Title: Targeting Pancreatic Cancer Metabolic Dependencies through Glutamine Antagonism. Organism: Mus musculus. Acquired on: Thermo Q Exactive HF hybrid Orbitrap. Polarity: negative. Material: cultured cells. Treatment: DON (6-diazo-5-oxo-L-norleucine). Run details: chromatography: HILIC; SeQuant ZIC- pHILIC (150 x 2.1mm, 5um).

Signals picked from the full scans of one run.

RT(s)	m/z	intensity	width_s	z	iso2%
527	78.0638	3.6e4	12	-	-
528	121.9925	5.7e4	12	-	-
528	122.0146	3.2e4	5	-	-
529	165.0267	6.3e4	7	-	-
529	78.0860	3.2e4	12	-	-
531	170.0198	2.1e5	33	-	-
531	143.0768	1.1e5	7	-	-
531	143.0149	1.0e5	23	-	-
531	128.0359	9.6e4	16	-	-
531	233.1429	5.5e4	12	-	-
531	233.0145	5.2e4	11	-	-
531	219.0978	4.6e4	35	-	-
531	165.9785	4.6e4	39	-	-
531	101.0342	4.2e4	19	-	-
531	157.1221	3.5e4	45	-	-
531	78.0635	3.5e4	14	-	-
531	229.0708	3.0e4	141	-	-
531	403.1819	3.0e4	22	-	-
532	127.9826	1.3e5	22	-	-
532	426.1177	5.2e4	15	-	-
532	78.0864	3.8e4	21	-	-
532	91.0051	3.8e4	32	-	-
532	78.0753	3.4e4	19	-	-
533	143.0136	1.4e5	10	-	-
533	87.0551	1.3e5	15	-	-
533	404.1047	7.9e4	18	1	-
533	84.0078	7.4e4	20	-	-
533	373.0911	7.1e4	22	-	-
533	165.0273	6.9e4	16	-	-
533	233.0120	6.6e4	11	-	-
533	78.0874	3.7e4	8	-	-
533	78.0644	3.7e4	14	-	-
533	121.9714	3.6e4	11	-	-
533	135.0293	2.8e4	31	-	-
535	255.0590	6.5e4	16	-	-
535	97.0393	5.3e4	18	-	-
535	279.0976	4.8e4	31	-	-
535	784.1475	4.6e4	20	1	-
535	157.0498	3.7e4	41	-	-
535	122.0158	3.4e4	7	-	-
